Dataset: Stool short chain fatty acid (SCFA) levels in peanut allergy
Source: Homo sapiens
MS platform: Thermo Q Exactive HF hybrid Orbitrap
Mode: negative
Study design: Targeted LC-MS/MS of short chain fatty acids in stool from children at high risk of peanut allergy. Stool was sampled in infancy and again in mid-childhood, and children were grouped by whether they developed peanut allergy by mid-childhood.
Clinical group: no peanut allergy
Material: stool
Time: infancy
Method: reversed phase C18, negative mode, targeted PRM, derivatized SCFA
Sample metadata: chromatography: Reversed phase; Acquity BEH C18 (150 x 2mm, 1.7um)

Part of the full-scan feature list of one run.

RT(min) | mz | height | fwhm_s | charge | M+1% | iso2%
6.83 | 358.8611 | 5.3e3 | 11 | - | - | -
6.83 | 212.0196 | 1.5e4 | 47 | - | - | -
6.83 | 235.9896 | 9.4e3 | 7 | - | - | -
6.83 | 350.9510 | 9.2e3 | 3 | - | - | -
6.83 | 168.9194 | 5.8e3 | 12 | - | - | -
6.83 | 259.8162 | 5.7e3 | 15 | - | - | -
6.83 | 165.8936 | 5.7e3 | 5 | - | - | -
6.83 | 171.0192 | 5.6e3 | 3 | - | - | -
6.84 | 174.9150 | 1.4e4 | 1 | - | - | -
6.84 | 348.9533 | 1.3e4 | 4 | - | - | -
6.84 | 180.9302 | 7.5e3 | 2 | - | - | -
6.84 | 190.0139 | 6.6e3 | 4 | - | - | -
6.84 | 207.0506 | 5.2e3 | 16 | - | - | -
6.84 | 219.9309 | 5.2e3 | 3 | - | - | -
6.85 | 315.0584 | 2.0e4 | 3 | - | - | -
6.85 | 286.9121 | 5.1e3 | 2 | - | - | -
6.85 | 165.0297 | 1.6e4 | 4 | - | - | -
6.85 | 320.0501 | 1.4e4 | 4 | - | - | -
6.85 | 442.8942 | 1.4e4 | 50 | - | - | -
6.85 | 180.8122 | 7.2e3 | 21 | - | - | -
6.85 | 195.9674 | 5.3e3 | 2 | - | - | -
6.86 | 172.9817 | 6.8e3 | 15 | - | - | -
6.86 | 279.0735 | 1.9e4 | 3 | - | - | -
6.86 | 296.0637 | 1.2e4 | 2 | - | - | -
6.86 | 288.0394 | 1.1e4 | 4 | - | - | -
6.86 | 266.9101 | 7.0e3 | 12 | - | - | -
6.86 | 387.8758 | 5.3e3 | 11 | - | - | -
6.87 | 279.1099 | 2.2e4 | 4 | - | - | -
6.87 | 298.8874 | 9.3e3 | 61 | - | - | -
6.87 | 180.0407 | 5.5e3 | 2 | - | - | -
6.87 | 164.0344 | 5.1e3 | 3 | - | - | -
6.87 | 269.1033 | 8.4e3 | 9 | - | - | -
6.87 | 242.0572 | 7.1e3 | 4 | - | - | -
6.87 | 201.1127 | 6.1e3 | 20 | - | - | -
6.88 | 191.9309 | 7.4e3 | 7 | - | - | -
6.88 | 256.8948 | 6.4e3 | 4 | - | - | -
6.88 | 222.9834 | 6.4e3 | 10 | - | - | -
6.88 | 174.0845 | 6.2e3 | 2 | - | - | -
6.88 | 343.1221 | 1.3e4 | 16 | - | - | -
6.88 | 168.9482 | 7.8e3 | 1 | - | - | -
6.88 | 317.0619 | 6.5e3 | 2 | - | - | -
6.89 | 278.0781 | 2.3e4 | 2 | - | - | -
6.89 | 196.9462 | 1.7e4 | 65 | - | - | -
6.89 | 327.1273 | 1.5e4 | 10 | - | - | -
6.89 | 339.9083 | 1.2e4 | 40 | - | - | -
6.89 | 223.9015 | 1.0e4 | 3 | - | - | -
6.89 | 320.8910 | 7.8e3 | 25 | - | - | -
6.89 | 390.9016 | 6.7e3 | 56 | - | - | -
6.89 | 232.7636 | 2.3e4 | 7 | - | - | -
6.89 | 309.0415 | 8.3e3 | 4 | - | - | -
6.90 | 228.9026 | 2.2e4 | 66 | - | - | -
6.90 | 343.8671 | 1.7e4 | 66 | - | - | -
6.90 | 246.9362 | 1.7e4 | 65 | - | - | -
6.90 | 234.7611 | 1.4e4 | 2 | - | - | -
6.90 | 171.0267 | 1.3e4 | 67 | - | - | -
6.90 | 328.1005 | 2.4e4 | 5 | - | - | -
6.90 | 291.8837 | 1.9e4 | 8 | - | - | -
6.90 | 174.9138 | 1.8e4 | 4 | - | - | -
6.90 | 324.0837 | 1.7e4 | 4 | - | - | -
6.90 | 182.9209 | 1.3e4 | 5 | - | - | -
6.90 | 179.0342 | 1.3e4 | 3 | - | - | -
6.90 | 235.8610 | 1.2e4 | 3 | - | - | -
6.91 | 289.1203 | 2.3e4 | 4 | - | - | -
6.91 | 169.0912 | 1.8e4 | 5 | - | - | -
6.91 | 251.0064 | 1.5e4 | 3 | - | - | -
6.91 | 295.0282 | 1.4e4 | 3 | - | - | -
6.91 | 178.0251 | 1.1e4 | 2 | - | - | -
6.91 | 197.0812 | 8.1e3 | 38 | - | - | -
6.91 | 339.9659 | 2.5e4 | 5 | - | - | -
6.91 | 349.9948 | 2.2e4 | 4 | - | - | -
6.91 | 447.1549 | 2.0e4 | 4 | - | - | -
6.91 | 424.0189 | 1.5e4 | 3 | - | - | -
6.92 | 252.0747 | 2.3e4 | 4 | - | - | -
6.92 | 480.1271 | 2.3e4 | 2 | - | - | -
6.92 | 251.1485 | 2.3e4 | 4 | - | - | -
6.92 | 482.1276 | 2.2e4 | 4 | - | - | -
6.92 | 181.9167 | 2.0e4 | 37 | - | - | -
6.92 | 331.0400 | 2.0e4 | 4 | - | - | -
6.92 | 375.8780 | 1.6e4 | 135 | - | - | -
6.92 | 286.9699 | 1.4e4 | 3 | - | - | -
6.92 | 401.9256 | 1.2e4 | 41 | - | - | -
6.92 | 168.9481 | 9.9e3 | 5 | - | - | -
6.93 | 262.9116 | 2.7e4 | 3 | - | - | -
6.93 | 415.9854 | 2.7e4 | 5 | - | - | -
6.93 | 301.1202 | 2.4e4 | 4 | - | - | -
6.93 | 332.9221 | 2.3e4 | 4 | - | - | -
6.93 | 317.0247 | 2.2e4 | 4 | - | - | -
6.93 | 389.0245 | 2.0e4 | 5 | - | - | -
6.93 | 322.0219 | 1.8e4 | 3 | - | - | -
6.93 | 182.9766 | 1.7e4 | 73 | - | - | -
6.93 | 461.1769 | 1.7e4 | 3 | - | - | -
6.93 | 293.0303 | 1.5e4 | 7 | - | - | -
6.93 | 174.9963 | 1.5e4 | 6 | - | - | -
6.93 | 175.9678 | 1.4e4 | 6 | - | - | -
6.93 | 231.0872 | 1.4e4 | 31 | - | - | -
6.93 | 181.0157 | 1.3e4 | 6 | - | - | -
6.93 | 383.0170 | 1.3e4 | 3 | - | - | -
6.94 | 199.0583 | 2.6e4 | 19 | - | - | -
6.94 | 494.0017 | 2.5e4 | 4 | - | - | -
6.94 | 277.0967 | 1.8e4 | 5 | - | - | -
